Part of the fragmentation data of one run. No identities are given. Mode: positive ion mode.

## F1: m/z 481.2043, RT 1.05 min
188.0730 : 8
233.0965 : 7
259.1190 : 12
277.1294 : 94
278.1297 : 11
284.1166 : 8
302.1250 : 30
319.1509 : 100
320.1523 : 25
481.2001 : 13

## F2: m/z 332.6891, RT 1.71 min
105.0342 : 11
120.0817 : 7
129.1027 : 11
130.0539 : 6
149.0596 : 100
150.0636 : 14
151.0382 : 7

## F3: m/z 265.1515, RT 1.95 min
117.0340 : 24
123.0429 : 4
135.0400 : 3
145.0279 : 79
146.0306 : 8
147.0394 : 3
149.0591 : 18
163.0414 : 2
177.0542 : 100
178.0573 : 8

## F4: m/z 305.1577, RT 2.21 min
129.0179 : 9
137.0606 : 7
138.0184 : 18
140.1066 : 29
150.0191 : 12
156.0277 : 19
175.0869 : 7
206.0829 : 12
224.0933 : 12
305.1556 : 100

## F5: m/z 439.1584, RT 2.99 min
129.1015 : 20
177.0533 : 4
202.0624 : 6
279.1210 : 4
329.2180 : 5
439.1558 : 100

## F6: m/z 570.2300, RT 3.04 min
110.0717 : 31
213.0843 : 13
215.1382 : 45
230.1127 : 100
243.1334 : 25
389.2023 : 19
512.2347 : 15
521.2415 : 43
521.7412 : 35
555.2543 : 15

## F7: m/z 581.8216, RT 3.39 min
120.0791 : 100
129.1008 : 54
186.1222 : 35
219.1461 : 60
240.1323 : 26
243.1313 : 16
247.1420 : 16
425.0848 : 17
532.2870 : 22
581.8212 : 55

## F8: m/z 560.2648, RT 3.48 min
120.0798 : 12
141.1008 : 25
167.0680 : 5
169.0952 : 36
217.1311 : 8
245.1104 : 100
246.1125 : 11
316.1619 : 8
392.1774 : 9
560.2632 : 12

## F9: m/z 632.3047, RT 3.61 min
102.0536 : 24
132.0999 : 27
197.1252 : 42
215.1356 : 100
225.1198 : 30
241.0781 : 26
243.1300 : 95
259.0888 : 41
354.1604 : 32
372.1713 : 47

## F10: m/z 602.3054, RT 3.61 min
200.1360 : 34
216.0947 : 35
226.0785 : 19
228.1309 : 16
244.0889 : 100
245.0914 : 11
341.1041 : 17
358.1308 : 73
359.1307 : 14
471.2135 : 21

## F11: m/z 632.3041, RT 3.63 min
102.0533 : 26
132.1004 : 26
197.1251 : 47
215.1356 : 99
225.1194 : 29
241.0778 : 25
243.1304 : 100
259.0885 : 44
354.1602 : 30
372.1710 : 43

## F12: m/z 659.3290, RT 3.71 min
171.1102 : 4
217.1296 : 23
218.1330 : 4
245.1092 : 100
246.1124 : 13
268.1601 : 11
387.2316 : 4
392.1743 : 7
489.2257 : 19
490.2289 : 6

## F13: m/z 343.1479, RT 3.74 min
119.0833 : 6
131.0465 : 10
132.0541 : 9
137.0569 : 100
138.0599 : 8
147.0775 : 18
160.0493 : 10
163.0726 : 12
175.0722 : 97
176.0750 : 10

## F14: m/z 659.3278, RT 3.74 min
217.1305 : 21
218.1311 : 4
245.1094 : 100
246.1127 : 14
268.1604 : 12
387.2327 : 4
392.1753 : 8
489.2262 : 18
490.2308 : 5
560.2662 : 4

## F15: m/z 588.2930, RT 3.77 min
133.0828 : 13
166.0826 : 31
169.1298 : 79
181.0939 : 15
197.1248 : 65
209.0878 : 25
263.1340 : 100
264.1382 : 17
326.1660 : 59
588.2916 : 24

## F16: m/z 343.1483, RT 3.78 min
119.0842 : 9
131.0463 : 18
132.0540 : 9
137.0561 : 100
137.0938 : 12
147.0768 : 18
160.0482 : 11
161.0538 : 9
175.0722 : 90
176.0746 : 12

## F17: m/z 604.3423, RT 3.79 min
87.0426 : 18
89.0584 : 47
99.0427 : 20
111.0421 : 21
133.0832 : 100
155.0671 : 42
173.0772 : 15
177.1086 : 34
587.3153 : 59
588.3196 : 21

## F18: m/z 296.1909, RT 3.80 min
84.0784 : 17
86.0943 : 10
103.0525 : 24
120.0487 : 6
120.0785 : 100
129.0992 : 80
130.1010 : 8
200.1361 : 11
236.0875 : 7
270.1760 : 7

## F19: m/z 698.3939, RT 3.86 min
226.1139 : 28
339.1957 : 15
355.1543 : 42
454.2200 : 24
468.2362 : 43
539.3083 : 14
567.3022 : 36
568.3012 : 14
585.3122 : 29
698.3939 : 100

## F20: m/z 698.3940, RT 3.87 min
211.1401 : 16
226.1139 : 32
339.1958 : 17
355.1543 : 48
454.2204 : 29
468.2360 : 50
567.3023 : 40
568.3016 : 16
585.3127 : 35
698.3937 : 100

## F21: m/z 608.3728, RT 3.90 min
89.0584 : 42
131.0679 : 5
133.0831 : 100
134.0866 : 7
177.1083 : 44
221.1340 : 10
265.1591 : 5
591.3469 : 27
592.3495 : 8
608.3737 : 11

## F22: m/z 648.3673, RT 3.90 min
89.0584 : 44
99.0428 : 22
111.0405 : 19
133.0832 : 100
155.0669 : 43
173.0768 : 16
177.1082 : 40
631.3419 : 76
632.3409 : 22
648.3634 : 16

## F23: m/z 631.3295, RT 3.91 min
124.0367 : 9
129.0997 : 9
137.0566 : 50
147.0748 : 6
163.0722 : 28
175.0714 : 100
176.0751 : 14
268.0766 : 12
325.1356 : 10
629.3019 : 38

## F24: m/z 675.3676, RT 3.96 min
89.0585 : 53
99.0418 : 21
111.0425 : 18
133.0839 : 100
155.0678 : 41
173.0775 : 17
177.1089 : 29
215.1351 : 19
243.1254 : 15
675.3609 : 16

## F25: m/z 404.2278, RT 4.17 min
87.0425 : 28
89.0584 : 77
99.0421 : 22
111.0426 : 15
133.0840 : 100
144.0731 : 27
155.0672 : 15
177.1096 : 45
251.0759 : 16
381.1870 : 26

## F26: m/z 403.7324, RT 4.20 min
70.0656 : 13
120.0788 : 100
121.0827 : 11
141.0997 : 15
169.0948 : 18
217.1288 : 29
219.1452 : 53
245.1104 : 48
247.1397 : 31
300.1652 : 9

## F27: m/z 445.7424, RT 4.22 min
87.0443 : 33
89.0584 : 86
99.0420 : 33
111.0418 : 31
133.0831 : 100
144.0764 : 39
305.1512 : 32
391.1861 : 46
435.2154 : 34
437.2283 : 33

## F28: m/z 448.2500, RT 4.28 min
87.0429 : 14
89.0582 : 62
102.0649 : 16
133.0829 : 100
144.0716 : 22
155.0668 : 15
177.1096 : 52
221.1347 : 13
425.2092 : 12
435.2101 : 12

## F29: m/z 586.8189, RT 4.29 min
89.0581 : 53
133.0825 : 100
177.1082 : 33
243.1175 : 17
261.1243 : 21
305.1503 : 24
349.1756 : 32
393.2025 : 36
437.2255 : 35
481.2504 : 24

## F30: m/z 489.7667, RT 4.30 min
89.0584 : 76
99.0425 : 29
133.0832 : 100
144.0740 : 28
155.0669 : 28
177.1082 : 42
391.1874 : 28
437.2260 : 29
479.2377 : 34
481.2531 : 29

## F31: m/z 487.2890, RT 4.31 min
89.0578 : 68
133.0828 : 100
137.0563 : 96
144.0748 : 26
177.1096 : 44
349.1749 : 25
391.1849 : 30
393.2013 : 35
435.2097 : 27
437.2267 : 36

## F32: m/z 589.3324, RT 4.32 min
87.0426 : 17
89.0585 : 64
111.0427 : 19
133.0831 : 100
137.0577 : 13
155.0680 : 20
177.1092 : 27
199.0937 : 12
586.2901 : 24
586.7937 : 12

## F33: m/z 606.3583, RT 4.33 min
89.0584 : 49
133.0833 : 100
177.1086 : 37
243.1167 : 16
261.1265 : 21
305.1516 : 25
349.1761 : 27
393.2035 : 29
437.2268 : 38
481.2525 : 24

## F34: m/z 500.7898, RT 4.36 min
87.0427 : 24
89.0588 : 72
111.0438 : 23
122.0625 : 35
133.0827 : 100
144.0742 : 19
155.0676 : 28
177.1088 : 31
479.2400 : 21
499.2061 : 38

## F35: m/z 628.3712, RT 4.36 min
89.0586 : 51
133.0837 : 100
177.1083 : 40
261.1268 : 19
287.1426 : 19
305.1528 : 22
349.1778 : 24
393.2007 : 29
437.2268 : 33
481.2548 : 29

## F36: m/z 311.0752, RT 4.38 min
92.0480 : 17
108.0424 : 36
154.0586 : 12
155.0655 : 7
156.0085 : 40
156.0738 : 100
173.0553 : 8
218.0190 : 8
245.0991 : 13
311.0750 : 18

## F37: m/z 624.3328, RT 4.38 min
86.0953 : 4
183.1098 : 10
201.1198 : 35
229.1145 : 13
244.0891 : 5
287.0500 : 17
322.1823 : 5
435.2632 : 5
539.9961 : 10
622.0176 : 100

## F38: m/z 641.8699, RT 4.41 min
87.0424 : 16
89.0588 : 45
133.0833 : 100
155.0668 : 13
177.1083 : 35
239.1446 : 11
393.2027 : 11
437.2275 : 15
481.2549 : 16
525.2740 : 11

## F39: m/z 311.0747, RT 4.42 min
92.0484 : 9
108.0428 : 35
154.0560 : 7
155.0615 : 8
156.0076 : 46
156.0731 : 100
157.0763 : 6
173.0523 : 7
245.0998 : 8
311.0751 : 18

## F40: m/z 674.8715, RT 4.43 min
89.0583 : 49
133.0831 : 100
177.1080 : 37
261.1259 : 14
305.1494 : 15
349.1766 : 21
393.2005 : 24
437.2273 : 28
481.2521 : 25
525.2772 : 17

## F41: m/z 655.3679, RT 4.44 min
87.0427 : 11
89.0585 : 44
133.0830 : 100
137.0565 : 11
155.0666 : 15
177.1085 : 36
199.0929 : 11
287.1427 : 11
652.3284 : 26
652.8307 : 14

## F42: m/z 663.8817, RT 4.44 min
89.0581 : 44
133.0831 : 100
155.0670 : 10
177.1082 : 37
239.1439 : 11
305.1520 : 11
393.2018 : 13
437.2268 : 14
481.2530 : 20
525.2770 : 12

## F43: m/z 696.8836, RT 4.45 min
89.0582 : 43
133.0828 : 100
155.0668 : 17
177.1085 : 40
305.1509 : 15
331.1686 : 14
349.1772 : 15
393.2001 : 17
437.2266 : 19
481.2505 : 18

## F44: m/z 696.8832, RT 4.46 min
89.0582 : 52
133.0829 : 100
155.0671 : 14
177.1082 : 38
305.1492 : 15
349.1765 : 17
393.2008 : 18
437.2263 : 24
481.2520 : 24
525.2770 : 17

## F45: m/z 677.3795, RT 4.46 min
87.0429 : 14
89.0583 : 54
133.0829 : 100
155.0661 : 14
177.1082 : 41
437.2276 : 14
481.2518 : 13
525.2758 : 12
674.3399 : 37
674.8428 : 25

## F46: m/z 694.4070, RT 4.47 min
89.0582 : 45
133.0829 : 100
177.1084 : 44
287.1422 : 16
305.1507 : 13
349.1761 : 20
393.2010 : 23
437.2258 : 25
481.2525 : 27
525.2770 : 21

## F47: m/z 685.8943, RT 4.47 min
89.0584 : 49
133.0830 : 100
177.1080 : 37
239.1444 : 12
287.1425 : 12
349.1755 : 15
393.2004 : 14
437.2282 : 20
481.2497 : 18
525.2752 : 13

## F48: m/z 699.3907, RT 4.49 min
89.0583 : 60
133.0830 : 100
177.1086 : 37
393.2006 : 20
437.2269 : 29
481.2512 : 25
525.2777 : 18
696.3552 : 61
696.8563 : 41
697.3566 : 25

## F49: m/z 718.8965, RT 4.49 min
89.0582 : 44
133.0832 : 100
155.0673 : 12
177.1080 : 42
305.1514 : 12
349.1762 : 14
393.2011 : 16
437.2271 : 18
481.2510 : 17
525.2766 : 16

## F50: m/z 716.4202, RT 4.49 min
89.0583 : 44
133.0829 : 100
177.1090 : 41
287.1431 : 11
305.1501 : 13
349.1763 : 16
393.2019 : 17
437.2273 : 21
481.2529 : 21
525.2770 : 19

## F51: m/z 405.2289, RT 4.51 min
86.0951 : 23
112.0848 : 12
120.0783 : 100
141.0990 : 35
155.1142 : 22
166.0833 : 22
183.1091 : 14
200.1355 : 25
253.1604 : 40
259.1495 : 14

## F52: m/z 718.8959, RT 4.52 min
87.0426 : 10
89.0583 : 45
133.0830 : 100
155.0673 : 12
177.1083 : 43
349.1768 : 12
393.2036 : 10
437.2274 : 14
481.2515 : 15
525.2765 : 14

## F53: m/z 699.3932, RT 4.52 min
87.0418 : 9
89.0584 : 51
133.0832 : 100
137.0563 : 9
155.0681 : 8
177.1088 : 31
481.2548 : 9
525.2759 : 9
696.3522 : 19
696.8513 : 10

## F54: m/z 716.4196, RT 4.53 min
89.0582 : 49
133.0828 : 100
155.0672 : 11
177.1079 : 39
287.1429 : 12
393.2013 : 12
437.2272 : 19
481.2530 : 18
525.2760 : 19
569.3015 : 12

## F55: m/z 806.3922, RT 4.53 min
141.0991 : 14
169.0934 : 30
227.0976 : 60
265.1478 : 14
316.1577 : 14
326.1642 : 51
491.2399 : 92
492.2432 : 25
641.3161 : 22
806.3931 : 100

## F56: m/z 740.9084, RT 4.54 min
87.0429 : 12
89.0581 : 47
133.0826 : 100
177.1082 : 43
349.1759 : 12
393.2013 : 14
437.2276 : 18
481.2507 : 20
525.2773 : 18
569.3008 : 12

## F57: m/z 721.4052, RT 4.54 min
87.0428 : 15
89.0582 : 46
113.0580 : 10
133.0829 : 100
137.0565 : 11
155.0674 : 10
177.1081 : 43
481.2493 : 13
718.3677 : 21
718.8672 : 16

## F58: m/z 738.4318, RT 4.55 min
89.0580 : 51
133.0827 : 100
177.1077 : 42
305.1509 : 12
349.1758 : 11
393.2010 : 15
437.2267 : 18
481.2528 : 22
525.2762 : 19
569.3011 : 14

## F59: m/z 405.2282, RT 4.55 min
86.0947 : 21
120.0785 : 100
141.0998 : 32
155.1143 : 21
166.0832 : 28
183.1084 : 19
200.1345 : 35
253.1580 : 42
254.1660 : 14
270.1894 : 16

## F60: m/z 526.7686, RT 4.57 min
89.0581 : 85
120.0784 : 99
133.0826 : 100
177.1084 : 43
199.0665 : 43
200.1346 : 46
216.0930 : 99
244.0875 : 83
253.1606 : 56
469.2455 : 74

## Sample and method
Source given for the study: food metagenome
Mass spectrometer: maXis
Extract: ethanol-water (19:1)
Food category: food_source_plant
Method: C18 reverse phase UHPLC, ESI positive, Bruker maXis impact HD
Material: Pepper_hot_chili_raw
Setting: solid material, frozen
Data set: GFOP - Food - Beverage - Data set 1
